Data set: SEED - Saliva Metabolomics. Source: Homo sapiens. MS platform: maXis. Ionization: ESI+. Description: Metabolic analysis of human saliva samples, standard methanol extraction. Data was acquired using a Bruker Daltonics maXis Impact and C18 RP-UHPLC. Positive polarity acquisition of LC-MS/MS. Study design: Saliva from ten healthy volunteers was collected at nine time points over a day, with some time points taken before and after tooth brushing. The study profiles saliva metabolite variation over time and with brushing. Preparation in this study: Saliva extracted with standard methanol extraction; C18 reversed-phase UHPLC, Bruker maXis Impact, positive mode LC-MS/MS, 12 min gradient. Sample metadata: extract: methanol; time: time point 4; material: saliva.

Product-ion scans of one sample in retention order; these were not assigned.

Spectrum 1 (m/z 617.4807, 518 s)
Mass;intensity
114.0939;0.8
135.1194;0.8
184.0805;0.7
275.2830;2.3
293.2932;2.2
310.3210;9.5
311.3238;1.4
393.9778;1.0
455.9995;0.9
476.0056;1.3
477.9987;0.7
540.0243;6.0
558.0360;0.9
617.4797;100.0

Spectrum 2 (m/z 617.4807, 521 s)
Mass;intensity
184.0812;1.2
267.9505;0.9
331.9606;1.1
373.9854;1.0
393.9825;2.7
413.9913;2.2
415.9962;1.1
456.0011;1.3
476.0053;2.9
478.0084;3.2
540.0250;10.6
558.0365;5.4
615.6006;1.3
617.4802;100.0

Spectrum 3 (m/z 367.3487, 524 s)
Mass;intensity
81.0742;54.1
91.0568;29.1
95.0896;35.4
105.0785;32.1
133.1041;58.2
145.1078;89.2
147.1222;47.0
157.1062;48.5
159.1214;100.0
161.1379;61.2
184.0799;29.9
199.1547;40.3

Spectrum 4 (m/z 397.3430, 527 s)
Mass;intensity
184.0798;18.9
185.0868;2.2
189.0129;3.5
265.2789;2.7
379.3203;2.4
397.3408;100.0

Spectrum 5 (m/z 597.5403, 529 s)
Mass;intensity
70.0681;9.8
115.0908;100.0
116.0752;18.1
133.1013;9.1
209.1984;12.3
305.2683;10.3
323.2812;48.9
324.2666;26.8
325.2703;6.7
341.2923;43.4
342.2932;7.6
359.3045;7.0
371.3425;8.4
597.5383;36.3

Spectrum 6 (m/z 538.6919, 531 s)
Mass;intensity
123.0461;18.3
184.0802;18.3
264.2774;36.7
282.2898;84.2
310.2966;19.7
436.4716;20.6
536.6310;32.3
538.6947;100.0

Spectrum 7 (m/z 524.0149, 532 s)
Mass;intensity
121.1017;12.0
184.8965;17.6
521.3921;12.3
522.4268;35.3
524.0162;100.0

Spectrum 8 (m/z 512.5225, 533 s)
Mass;intensity
88.0838;3.1
228.2380;6.2
256.2744;100.0
257.2773;15.9
274.2882;7.2
283.2747;82.8
284.2767;15.5
298.2816;3.0
311.3094;4.8
509.3467;8.7
509.6741;6.2
510.0131;5.6
510.3635;4.1
512.5209;87.7

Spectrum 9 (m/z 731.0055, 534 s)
Mass;intensity
125.0048;1.4
135.1226;1.2
184.0804;100.0
185.0827;4.0
307.3116;1.9
339.3016;22.6
340.3045;5.4
392.3067;3.1
393.3084;1.4
547.4893;1.7
587.5237;11.0
588.5283;5.5
589.5681;1.5
731.0031;54.2

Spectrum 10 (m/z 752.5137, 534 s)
Mass;intensity
146.9873;12.7
164.0142;13.0
184.0808;100.0
185.0832;12.2
339.3016;4.1
360.2722;4.2
551.5259;11.9
573.5061;14.8
577.5400;9.5
578.5484;4.2
697.5133;8.0
710.5374;4.6
749.6518;4.9
752.5143;67.8

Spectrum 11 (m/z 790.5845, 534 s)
Mass;intensity
184.0804;100.0
185.0839;5.4
265.2631;1.5
339.3013;1.4
341.3168;1.4
352.2990;1.6
603.5529;1.8
605.5714;29.1
606.5753;12.8
606.6384;1.9
607.5769;2.9
607.6398;2.9
708.4841;1.5
788.6432;6.2

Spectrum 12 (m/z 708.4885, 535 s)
Mass;intensity
184.0804;6.1
185.0819;1.4
340.3326;1.3
350.2590;1.5
361.2859;2.9
523.4891;6.3
524.4941;2.7
528.4931;2.3
564.5532;6.3
565.5593;2.8
566.5684;11.6
567.5724;2.4
652.4866;2.4
708.4874;100.0

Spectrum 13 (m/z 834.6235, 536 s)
Mass;intensity
184.0799;79.2
185.0831;6.7
224.2449;7.7
236.2461;100.0
237.2502;16.7
254.2569;13.5
264.2795;47.1
265.2803;12.8
282.2888;9.2
474.4821;19.4
492.4951;73.5
493.4991;26.4
816.6097;11.0
817.6117;5.6

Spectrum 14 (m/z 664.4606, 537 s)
Mass;intensity
95.0888;1.2
133.0927;1.3
138.0602;2.1
144.0830;1.4
211.2147;2.6
239.2467;1.7
254.2563;1.9
285.2540;1.1
313.2864;1.2
377.2310;1.0
523.4898;32.5
524.4938;13.1
525.4979;2.0
664.4599;100.0

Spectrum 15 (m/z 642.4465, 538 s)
Mass;intensity
133.0906;1.3
138.0600;1.1
144.0832;0.6
168.0717;0.7
177.1189;0.6
264.2795;1.4
333.2042;0.5
377.2298;0.6
642.4464;100.0

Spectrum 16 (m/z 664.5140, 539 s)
Mass;intensity
85.1054;2.1
95.0894;3.5
109.1054;3.7
123.1216;2.4
137.1383;2.0
211.2141;7.2
239.2460;5.6
254.2594;4.2
264.2801;3.2
285.2536;2.7
313.2837;3.4
523.4908;100.0
524.4944;39.8
525.4980;8.3

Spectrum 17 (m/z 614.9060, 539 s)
Mass;intensity
126.0604;8.9
138.0606;68.0
139.0637;5.4
144.0708;9.4
168.0721;20.3
186.0836;9.1
204.0941;10.1
252.2782;11.5
264.2788;100.0
265.2824;21.8
282.2899;13.7
335.2705;6.2
502.5165;5.1
520.5275;13.0

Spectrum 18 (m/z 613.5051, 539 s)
Mass;intensity
126.0602;10.1
138.0604;71.2
139.0639;5.9
144.0718;7.1
168.0721;22.9
186.0837;10.0
204.0945;12.3
252.2786;11.4
264.2789;100.0
265.2819;21.7
282.2896;12.7
520.5269;14.6
521.5288;5.2
613.5046;5.5

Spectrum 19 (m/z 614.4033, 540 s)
Mass;intensity
126.0601;11.9
138.0603;71.0
139.0639;6.2
144.0711;7.5
168.0719;20.6
186.0834;8.0
204.0938;9.9
252.2785;11.7
264.2784;100.0
265.2819;22.4
282.2899;12.4
502.5154;5.2
520.5267;10.5
521.5295;5.0

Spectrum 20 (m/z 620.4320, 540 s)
Mass;intensity
133.0901;1.5
177.1188;1.5
351.9707;1.9
393.9848;2.7
413.9921;2.2
415.9874;1.9
456.0027;1.8
476.0098;2.3
478.0045;4.6
540.0237;12.4
541.0298;2.1
558.0372;5.4
617.4946;1.6
620.4318;100.0

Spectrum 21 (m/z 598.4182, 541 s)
Mass;intensity
89.0627;1.4
133.0915;1.7
144.0823;0.7
177.1174;1.1
598.4182;100.0

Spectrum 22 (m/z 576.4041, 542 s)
Mass;intensity
133.0902;1.1
144.0839;0.6
166.0959;0.5
177.1185;0.7
576.4037;100.0

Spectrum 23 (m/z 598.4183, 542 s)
Mass;intensity
83.0905;1.3
89.0646;1.5
125.0242;1.2
133.0905;3.2
166.0930;1.4
598.4169;100.0

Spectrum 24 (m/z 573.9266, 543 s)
Mass;intensity
89.0638;80.4
133.0917;100.0
166.0965;28.6
177.1155;96.7
221.1476;54.7
333.1984;57.6
377.2244;46.4
421.2572;43.5
569.3260;33.7
571.4279;38.4

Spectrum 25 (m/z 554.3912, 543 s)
Mass;intensity
89.0633;1.5
133.0898;1.1
144.0829;0.6
177.1197;0.8
525.3075;0.5
550.6461;1.3
551.6515;10.4
552.6588;2.0
554.3906;100.0

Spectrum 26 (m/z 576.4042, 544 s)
Mass;intensity
104.1106;2.7
133.0885;1.9
177.1189;1.9
478.3407;1.9
573.4748;4.4
574.4684;2.2
576.4054;100.0

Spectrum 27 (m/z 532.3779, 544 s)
Mass;intensity
89.0637;2.8
133.0916;1.0
177.1182;0.6
221.1455;0.6
421.2519;0.6
525.2999;0.5
532.3763;100.0

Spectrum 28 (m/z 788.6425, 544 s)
Mass;intensity
184.0803;100.0
185.0839;5.5
266.2954;2.0
284.3048;4.3
302.3160;2.2
340.3699;1.7
605.5707;12.2
606.5757;5.6
606.6392;14.6
607.6445;7.7
608.6459;1.5
624.6494;7.9
625.6530;3.1
788.6437;6.8

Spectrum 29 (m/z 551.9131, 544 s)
Mass;intensity
133.0918;62.2
142.9427;100.0
177.1174;68.9
264.2798;97.6
299.3709;53.0
376.4060;61.6
549.2834;53.0
549.3992;53.0

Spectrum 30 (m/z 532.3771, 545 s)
Mass;intensity
89.0621;1.5
133.0903;1.4
144.0819;1.7
177.1167;0.6
188.1105;0.5
377.2278;0.9
525.3032;0.6
532.3768;100.0

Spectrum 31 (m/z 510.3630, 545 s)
Mass;intensity
89.0632;0.7
133.0923;1.5
144.0826;1.0
166.0950;0.7
177.1217;1.3
221.1494;0.7
256.2762;1.5
283.2740;1.0
333.2070;0.5
481.2800;0.9
510.3633;100.0

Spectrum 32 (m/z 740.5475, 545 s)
Mass;intensity
95.0894;3.2
119.0907;3.8
184.0803;35.5
203.1870;5.7
239.2457;6.1
269.2357;3.7
313.2855;40.3
314.2883;11.3
330.2921;6.6
361.2859;2.9
367.2974;3.4
599.5236;100.0
600.5275;47.5
601.5292;9.8

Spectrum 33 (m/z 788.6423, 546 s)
Mass;intensity
125.0049;1.7
184.0803;100.0
185.0834;6.1
266.2941;1.8
284.3056;4.4
302.3177;2.0
340.3697;2.0
605.5715;11.3
606.5751;4.2
606.6401;16.4
607.6422;6.1
624.6492;6.8
625.6542;2.4
788.6407;8.1

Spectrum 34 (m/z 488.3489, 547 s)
Mass;intensity
89.0625;2.0
133.0920;2.3
144.0841;1.1
166.0959;1.3
377.2268;0.9
481.2747;1.6
488.3486;100.0

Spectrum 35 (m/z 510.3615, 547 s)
Mass;intensity
89.0635;3.5
133.0922;2.3
256.2751;8.3
264.2786;2.4
283.2723;5.7
283.2993;2.7
300.3006;2.3
507.3794;2.3
508.5627;2.8
510.3634;100.0

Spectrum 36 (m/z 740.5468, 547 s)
Mass;intensity
95.0894;3.3
109.1055;2.9
119.0908;3.5
133.1065;2.8
184.0794;34.9
203.1870;7.1
239.2455;4.1
313.2852;42.9
314.2889;10.3
330.2909;6.2
361.2868;3.0
599.5232;100.0
600.5266;52.6
601.5286;11.5

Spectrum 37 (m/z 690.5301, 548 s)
Mass;intensity
85.1054;1.8
95.0891;3.2
109.1050;2.6
135.1215;2.5
184.0802;21.1
211.2133;2.6
237.2298;3.5
239.2462;3.2
265.2620;2.9
280.2735;2.3
311.2709;2.1
549.5062;100.0
550.5103;46.7
551.5129;8.3

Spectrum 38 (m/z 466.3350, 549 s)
Mass;intensity
184.0776;24.0
223.1078;21.0
466.3329;100.0

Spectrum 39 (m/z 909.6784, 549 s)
Mass;intensity
184.0795;4.8
305.9916;7.5
306.9974;2.0
491.2799;1.0
549.5078;2.3
734.4949;1.6
769.5123;7.4
770.5193;3.7
771.5220;1.5
909.6778;100.0

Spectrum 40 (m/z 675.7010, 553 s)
Mass;intensity
97.1055;7.6
109.1059;4.8
111.1215;6.3
114.0962;5.5
128.1123;5.5
135.1224;7.8
149.1386;7.2
163.1549;5.2
303.3165;22.0
304.3201;5.3
321.3278;35.9
322.3313;9.2
338.3552;100.0
339.3582;33.6

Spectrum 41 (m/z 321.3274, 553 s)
Mass;intensity
79.0578;29.5
81.0740;62.0
83.0884;69.6
93.0737;39.2
95.0902;100.0
97.1057;70.3
107.0903;54.4
109.1066;60.0
121.1062;45.1
123.1212;35.3
135.1225;73.3
149.1386;39.3
303.3148;46.2
321.3255;97.3

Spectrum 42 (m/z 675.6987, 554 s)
Mass;intensity
83.0892;6.1
97.1050;9.2
109.1054;5.3
111.1213;7.7
114.0958;6.5
121.1058;5.5
128.1118;6.2
135.1219;9.0
149.1382;8.8
303.3153;19.3
321.3264;30.4
322.3301;8.1
338.3537;100.0
339.3567;27.0

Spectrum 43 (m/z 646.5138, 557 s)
Mass;intensity
115.9684;47.9
142.9435;15.5
156.9960;23.8
164.9267;31.1
184.0799;16.0
195.9273;26.2
213.9389;47.5
215.9311;15.6
231.9503;11.7
233.9453;15.5
236.9525;23.2
254.9695;14.2
423.2683;12.4
646.5185;100.0

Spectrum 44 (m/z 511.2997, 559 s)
Mass;intensity
89.0630;1.7
142.9438;100.0
144.9400;5.8
160.9552;3.5
201.1708;1.0
237.1160;1.0
256.2692;1.7
283.2743;1.0
509.2581;1.2
509.2992;1.1

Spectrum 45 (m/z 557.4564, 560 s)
Mass;intensity
119.0888;1.7
142.9445;5.3
144.9395;3.9
285.0224;2.0
557.4545;100.0

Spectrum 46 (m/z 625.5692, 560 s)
Mass;intensity
115.0905;15.6
351.3136;8.0
352.3059;3.7
369.3226;6.1
393.9824;3.9
413.9888;3.7
476.0099;4.6
478.0016;6.4
540.0222;15.0
558.0328;7.0
622.0488;100.0
623.0497;37.9
624.0545;6.7
625.5682;7.9

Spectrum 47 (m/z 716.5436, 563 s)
Mass;intensity
95.0890;3.4
97.1045;2.7
109.1049;3.2
121.1057;3.3
135.1216;4.8
184.0788;5.3
237.2286;3.7
262.2611;2.8
265.2609;5.0
280.2733;3.5
339.2986;2.5
575.5207;100.0
576.5237;45.0
577.5284;10.2

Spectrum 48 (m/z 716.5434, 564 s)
Mass;intensity
95.0888;3.5
109.1053;2.8
121.1055;4.1
135.1213;4.3
149.1381;2.6
184.0796;7.1
237.2290;4.5
265.2618;5.3
280.2721;3.5
308.3050;2.8
339.3009;2.5
575.5208;100.0
576.5245;46.0
577.5290;10.2

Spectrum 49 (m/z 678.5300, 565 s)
Mass;intensity
71.0882;2.1
85.1045;2.4
95.0897;2.9
109.1041;4.6
123.1212;4.9
137.1370;3.0
142.9432;3.6
184.0796;28.1
268.2731;3.5
313.2803;3.1
536.5559;22.2
537.5043;100.0
538.5076;43.3
539.5082;7.1

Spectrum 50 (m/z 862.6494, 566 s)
Mass;intensity
252.2770;8.5
264.2773;100.0
265.2806;20.0
282.2886;14.5
283.2912;2.8
490.5133;4.0
502.5133;12.8
503.5161;5.0
504.5270;2.8
520.5241;61.3
521.5277;23.7
522.5306;4.2
844.6380;11.8
845.6414;6.7

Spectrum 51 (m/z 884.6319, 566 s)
Mass;intensity
264.2774;0.6
884.6321;100.0

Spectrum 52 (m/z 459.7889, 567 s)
Mass;intensity
97.0326;9.4
176.9751;11.7
184.0341;5.8
200.9755;5.6
236.9990;7.7
252.2801;9.3
264.2775;100.0
265.2791;15.8
279.0112;8.5
282.2873;7.0
339.2162;16.2
340.2181;5.2
341.2151;6.0
410.2307;6.4

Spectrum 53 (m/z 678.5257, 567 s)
Mass;intensity
109.1053;6.5
111.1209;5.4
123.1220;5.0
137.1364;4.9
184.0793;82.2
284.3036;4.8
321.2459;4.3
536.5171;7.0
536.5587;12.5
537.5027;100.0
538.5085;50.7
539.5141;9.6
675.5358;33.4
676.5423;18.9

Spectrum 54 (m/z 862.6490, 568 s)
Mass;intensity
252.2768;8.8
264.2772;100.0
265.2804;19.7
282.2881;14.4
283.2916;3.0
490.5130;3.9
502.5130;12.1
503.5169;4.6
504.5263;2.8
520.5240;55.6
521.5276;21.3
522.5303;3.7
844.6375;11.3
845.6412;5.7

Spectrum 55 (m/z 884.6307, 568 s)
Mass;intensity
264.2782;0.6
884.6313;100.0

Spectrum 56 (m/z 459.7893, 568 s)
Mass;intensity
97.0327;7.3
176.9767;6.1
200.9749;8.0
209.0851;5.9
218.9884;5.3
236.9978;6.1
238.9903;6.2
252.2795;7.9
264.2767;100.0
265.2794;22.7
279.0096;8.1
282.2885;12.5
339.2162;10.9
340.2161;8.3

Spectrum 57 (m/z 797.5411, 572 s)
Mass;intensity
127.0443;0.7
146.9866;0.7
184.0791;20.2
185.0821;1.0
243.0935;0.6
264.2749;0.6
335.2689;1.7
497.3257;0.6
519.3074;25.0
520.3120;7.5
521.3174;1.3
735.5503;0.8
794.6230;0.7
797.5413;100.0

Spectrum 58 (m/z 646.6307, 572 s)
Mass;intensity
250.2591;5.0
252.2778;11.0
253.2833;4.2
262.2614;52.4
263.2629;8.5
264.2774;100.0
265.2810;16.9
280.2723;9.2
282.2883;13.0
283.2924;4.1
285.2547;5.3
299.2706;4.0
628.6197;8.4
629.6213;5.0

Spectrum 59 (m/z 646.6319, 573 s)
Mass;intensity
250.2602;6.8
252.2770;9.3
262.2614;49.7
263.2640;11.1
264.2770;100.0
265.2810;15.3
280.2732;9.2
282.2878;19.3
283.2907;3.5
285.2525;6.3
299.2671;5.5
610.6111;4.2
628.6219;11.9
629.6232;5.4

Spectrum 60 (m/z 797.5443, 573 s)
Mass;intensity
146.9862;2.6
184.0795;100.0
185.0821;3.7
195.0107;3.0
264.2769;3.1
519.3070;7.7
520.3185;3.8
653.5672;2.2
735.5513;3.5
737.5719;2.9
794.5355;2.7
794.6266;1.7
795.6380;2.5
797.5445;30.0

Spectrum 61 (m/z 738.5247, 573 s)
Mass;intensity
120.9702;38.6
164.0136;100.0
184.0789;64.0
185.0841;6.6
359.2712;8.5
439.2358;6.5
575.5237;53.3
576.5252;24.6
597.5024;77.6
598.5073;28.5
599.5176;18.3
695.4818;46.8
696.4858;18.5
738.5252;74.5

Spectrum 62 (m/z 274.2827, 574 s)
Mass;intensity
85.1040;4.8
106.0900;5.9
230.1479;4.8
256.2714;26.7
274.2827;100.0

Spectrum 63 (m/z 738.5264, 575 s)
Mass;intensity
120.9703;36.7
164.0137;100.0
184.0796;41.7
415.2354;4.9
439.2375;7.1
575.5200;53.4
576.5255;21.7
577.5264;6.5
597.5029;67.1
598.5054;30.0
599.5141;14.1
695.4819;44.3
696.4836;17.9
738.5240;66.1

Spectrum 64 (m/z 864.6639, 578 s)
Mass;intensity
256.2714;9.1
266.2921;8.8
284.3035;23.2
285.3067;4.8
302.3142;11.1
303.3187;2.5
504.5283;4.2
505.5285;2.1
522.5396;100.0
523.5428;38.8
524.5475;7.2
540.5505;70.1
541.5536;27.5
542.5571;5.1

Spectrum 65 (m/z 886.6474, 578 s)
Mass;intensity
164.0128;0.9
184.0819;0.6
227.2094;1.8
598.5102;0.7
695.4787;0.7
738.5229;0.9
760.5040;0.7
883.4922;0.9
883.7224;0.6
884.6287;1.8
886.6476;100.0

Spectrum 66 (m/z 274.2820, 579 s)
Mass;intensity
88.0791;12.3
106.0896;8.9
230.1466;3.8
254.2548;6.8
256.2704;15.2
274.2818;100.0

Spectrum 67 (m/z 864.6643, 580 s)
Mass;intensity
184.0784;16.0
227.2086;7.9
256.2738;15.8
264.2753;21.5
266.2955;6.3
284.3021;27.6
302.3164;15.3
520.5238;15.0
522.5396;100.0
523.5419;38.7
540.5497;63.4
541.5538;30.6
700.5114;5.9
722.4957;6.1

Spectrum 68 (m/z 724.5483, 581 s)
Mass;intensity
119.0893;7.3
121.1054;6.4
133.1057;5.8
203.1855;11.1
266.2912;10.0
269.2352;6.6
279.2769;13.2
361.2845;100.0
362.2881;25.3
364.2718;28.4
365.2742;6.2
580.5807;6.8
583.5236;10.2
722.4908;5.7

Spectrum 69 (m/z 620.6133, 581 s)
Mass;intensity
250.2609;12.0
262.2613;100.0
263.2638;20.4
264.2755;3.6
280.2730;16.9
393.9817;3.1
413.9904;4.1
455.9984;4.0
476.0071;3.6
478.0028;5.1
540.0201;20.2
541.0201;3.2
558.0348;6.9
602.6047;7.4

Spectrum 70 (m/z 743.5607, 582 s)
Mass;intensity
109.1046;3.2
120.9705;3.4
164.0130;7.1
184.0791;11.8
263.2459;4.2
265.2617;5.9
308.3036;3.6
337.2848;3.3
339.2998;3.8
601.5354;100.0
602.5396;35.1
603.5428;9.7
605.5070;3.7
703.4856;9.8

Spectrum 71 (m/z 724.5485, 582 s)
Mass;intensity
119.0896;6.2
121.1055;5.8
133.1053;6.3
135.1214;5.0
203.1857;12.3
266.2928;11.7
269.2350;6.0
279.2771;14.5
361.2845;100.0
362.2878;29.5
364.2719;27.7
365.2757;6.0
583.5242;8.4
584.5275;5.2

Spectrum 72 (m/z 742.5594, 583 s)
Mass;intensity
95.0897;4.3
109.1047;3.1
120.9701;3.6
123.1210;3.2
164.0134;10.4
184.0797;6.6
263.2459;5.0
265.2593;4.4
308.3036;3.4
598.5062;3.7
601.5356;100.0
602.5397;50.6
603.5421;10.6
703.4878;9.0

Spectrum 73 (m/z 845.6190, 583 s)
Mass;intensity
184.0787;85.2
227.2063;4.5
516.1684;5.4
542.2016;5.1
659.6178;11.5
660.6219;4.8
661.6290;13.3
662.6539;5.4
700.5048;9.2
782.5890;5.1
786.5234;9.3
810.4277;9.3
828.4517;5.0
845.6215;100.0

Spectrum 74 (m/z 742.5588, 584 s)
Mass;intensity
95.0890;4.3
109.1049;3.3
120.9700;3.7
164.0131;9.7
184.0793;6.9
263.2453;4.7
265.2605;5.5
306.2884;3.3
601.5352;100.0
602.5384;47.4
603.5410;10.6
605.5055;4.3
703.4868;11.7
704.4901;3.3

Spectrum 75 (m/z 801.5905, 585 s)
Mass;intensity
184.0791;23.0
185.0807;1.6
227.2065;2.1
228.2110;1.0
385.2834;1.5
537.4987;0.5
798.6522;0.7
801.5919;100.0

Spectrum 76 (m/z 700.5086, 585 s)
Mass;intensity
120.9698;38.2
164.0135;100.0
184.0796;41.9
264.2740;14.3
401.2185;7.2
537.5033;61.6
538.5095;22.5
559.4855;52.7
560.4882;22.3
561.5067;12.8
563.5170;17.0
657.4660;33.8
658.4700;16.1
700.5078;47.3

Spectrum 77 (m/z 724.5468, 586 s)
Mass;intensity
95.0893;4.5
119.0894;6.0
121.1051;6.4
133.1054;6.6
203.1861;12.7
266.2921;10.4
269.2345;5.7
279.2768;14.2
361.2840;100.0
362.2872;27.2
364.2719;27.2
365.2741;6.5
583.5246;8.6
584.5267;4.8

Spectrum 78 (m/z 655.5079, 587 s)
Mass;intensity
119.0907;7.2
120.0939;1.8
283.2701;2.4
297.2927;2.8
319.2310;10.6
337.2820;4.1
375.2664;8.1
561.5078;1.7
652.6368;1.7
653.4918;4.6
655.5077;100.0

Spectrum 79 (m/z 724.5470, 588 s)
Mass;intensity
95.0888;5.0
119.0895;6.6
121.1051;5.4
133.1056;6.3
203.1856;14.0
266.2924;10.8
269.2345;6.6
279.2766;15.4
361.2840;100.0
362.2874;28.4
364.2718;28.0
365.2750;6.3
583.5245;8.8
722.5736;22.5

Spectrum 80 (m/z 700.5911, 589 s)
Mass;intensity
164.0134;4.9
184.0787;2.5
252.2763;10.2
264.2768;100.0
265.2802;20.2
282.2874;13.8
283.2912;2.3
502.5134;5.1
520.5235;12.9
521.5273;5.6
537.5042;3.2
563.5184;2.9
682.5797;6.3
683.5852;4.0

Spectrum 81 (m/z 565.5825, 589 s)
Mass;intensity
281.3036;19.2
282.2883;94.8
283.2922;25.2
284.2977;2.8
299.3142;23.3
300.3187;5.0
309.3361;15.0
310.3204;100.0
311.3236;23.0
312.3277;2.1
327.3472;22.3
328.3508;5.8
565.5820;8.2

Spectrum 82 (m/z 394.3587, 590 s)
Mass;intensity
134.1002;11.8
379.3219;5.7
394.3580;100.0

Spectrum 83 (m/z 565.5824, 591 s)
Mass;intensity
281.3030;18.1
282.2878;100.0
283.2918;21.7
284.2968;2.6
299.3148;24.6
300.3196;4.6
309.3359;18.8
310.3201;100.0
311.3230;23.8
312.3294;1.7
327.3473;21.7
328.3497;6.3
565.5816;7.3

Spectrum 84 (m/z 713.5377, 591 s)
Mass;intensity
95.0892;3.5
184.0803;4.2
239.2425;5.5
263.2454;3.9
284.3053;3.1
306.2895;5.5
312.3009;5.9
337.2840;4.9
538.5345;10.4
556.5439;3.2
575.5195;100.0
576.5331;32.7
577.5479;6.4
713.5372;25.3

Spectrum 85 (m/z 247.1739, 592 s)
Mass;intensity
102.0934;4.5
107.0669;4.3
124.0911;100.0
148.0908;30.0
165.1182;9.4

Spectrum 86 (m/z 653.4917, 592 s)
Mass;intensity
151.1542;0.5
285.2505;0.6
286.2526;0.8
287.2551;0.8
317.2177;3.2
337.2851;0.6
373.2421;1.6
651.5458;0.6
653.4915;100.0

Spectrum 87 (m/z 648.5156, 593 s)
Mass;intensity
211.2101;8.7
227.2081;17.2
229.2229;6.5
262.2591;18.5
264.2772;14.3
266.2904;10.1
282.2894;6.2
285.2512;100.0
286.2515;19.5
299.2654;8.0
364.2719;15.8
507.4907;7.2
588.5753;6.3
645.5524;6.7

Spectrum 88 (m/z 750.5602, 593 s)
Mass;intensity
120.9696;16.6
164.0137;43.7
184.0785;40.8
361.2836;100.0
362.2868;30.3
390.2887;30.1
606.5097;25.6
609.5385;70.5
610.5446;37.3
704.4898;65.3
705.4907;21.0
747.5308;60.1
748.5278;19.1
748.5870;15.3

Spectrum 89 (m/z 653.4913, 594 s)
Mass;intensity
264.2795;0.8
282.2876;1.0
285.2496;1.9
286.2614;1.4
287.2581;1.1
317.2181;19.8
318.2239;3.6
319.2166;0.9
337.2833;3.8
338.2891;1.3
373.2445;10.3
374.2509;2.5
650.5265;0.8
653.4915;100.0

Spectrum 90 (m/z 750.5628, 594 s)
Mass;intensity
119.0887;11.8
120.9701;14.0
164.0132;26.7
184.0789;29.0
203.1856;14.3
361.2832;100.0
362.2871;36.6
390.2875;29.5
606.5087;18.3
609.5403;55.5
610.5405;24.1
704.4864;34.9
747.5308;32.5
748.5395;10.7

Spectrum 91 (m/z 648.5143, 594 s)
Mass;intensity
109.1052;7.2
211.2108;10.1
262.2602;13.3
264.2756;12.5
266.2918;8.3
279.2761;10.0
280.2708;8.3
285.2511;100.0
286.2540;20.4
313.2806;9.0
317.2188;15.3
364.2722;19.0
373.2450;7.6
507.4938;10.1
